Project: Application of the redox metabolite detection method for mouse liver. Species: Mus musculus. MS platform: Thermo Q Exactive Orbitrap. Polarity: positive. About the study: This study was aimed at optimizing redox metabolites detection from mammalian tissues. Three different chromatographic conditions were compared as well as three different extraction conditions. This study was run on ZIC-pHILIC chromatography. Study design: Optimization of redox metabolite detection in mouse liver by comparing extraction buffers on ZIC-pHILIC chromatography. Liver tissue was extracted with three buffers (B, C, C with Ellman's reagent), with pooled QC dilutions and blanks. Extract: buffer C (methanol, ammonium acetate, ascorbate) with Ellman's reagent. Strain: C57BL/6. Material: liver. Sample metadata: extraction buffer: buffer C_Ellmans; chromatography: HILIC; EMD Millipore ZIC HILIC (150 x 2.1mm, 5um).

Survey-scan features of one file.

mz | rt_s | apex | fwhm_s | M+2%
90.055 | 718 | 2.4e4 | 28 | -
170.129 | 718 | 2.0e4 | 11 | -
122.006 | 718 | 2.0e4 | 18 | -
425.287 | 718 | 2.0e4 | 11 | -
556.441 | 718 | 1.9e4 | 9 | -
138.091 | 720 | 3.5e4 | 44 | -
179.064 | 720 | 3.1e4 | 15 | -
253.180 | 720 | 3.0e4 | 55 | -
173.154 | 720 | 2.8e4 | 15 | -
157.123 | 720 | 2.6e4 | 13 | -
172.097 | 720 | 2.6e4 | 57 | -
186.149 | 723 | 3.8e4 | 346 | -
251.047 | 723 | 3.4e4 | 61 | -
190.050 | 723 | 3.3e4 | 288 | -
374.903 | 723 | 3.2e4 | 26 | -
180.160 | 723 | 3.0e4 | 68 | -
154.086 | 723 | 2.8e4 | 22 | -
229.199 | 723 | 1.7e4 | 9 | -
164.103 | 725 | 1.1e5 | 44 | -
343.912 | 725 | 4.7e4 | 31 | -
421.321 | 725 | 3.2e4 | 20 | -
512.415 | 725 | 2.5e4 | 50 | -
186.944 | 725 | 2.5e4 | 24 | -
116.071 | 725 | 2.4e4 | 17 | -
578.882 | 725 | 2.4e4 | 11 | -
359.994 | 725 | 2.3e4 | 22 | -
275.258 | 725 | 1.9e4 | 9 | -
302.989 | 727 | 8.2e4 | 33 | -
363.924 | 727 | 6.0e4 | 31 | -
259.939 | 727 | 6.0e4 | 22 | -
345.050 | 727 | 5.9e4 | 24 | -
322.034 | 727 | 4.0e4 | 26 | -
265.947 | 727 | 3.7e4 | 26 | -
521.381 | 727 | 3.6e4 | 63 | -
465.944 | 727 | 3.1e4 | 20 | -
611.184 | 727 | 2.9e4 | 55 | -
362.211 | 727 | 2.9e4 | 9 | -
398.934 | 727 | 2.9e4 | 22 | -
125.096 | 727 | 2.7e4 | 26 | -
238.180 | 727 | 2.5e4 | 20 | -
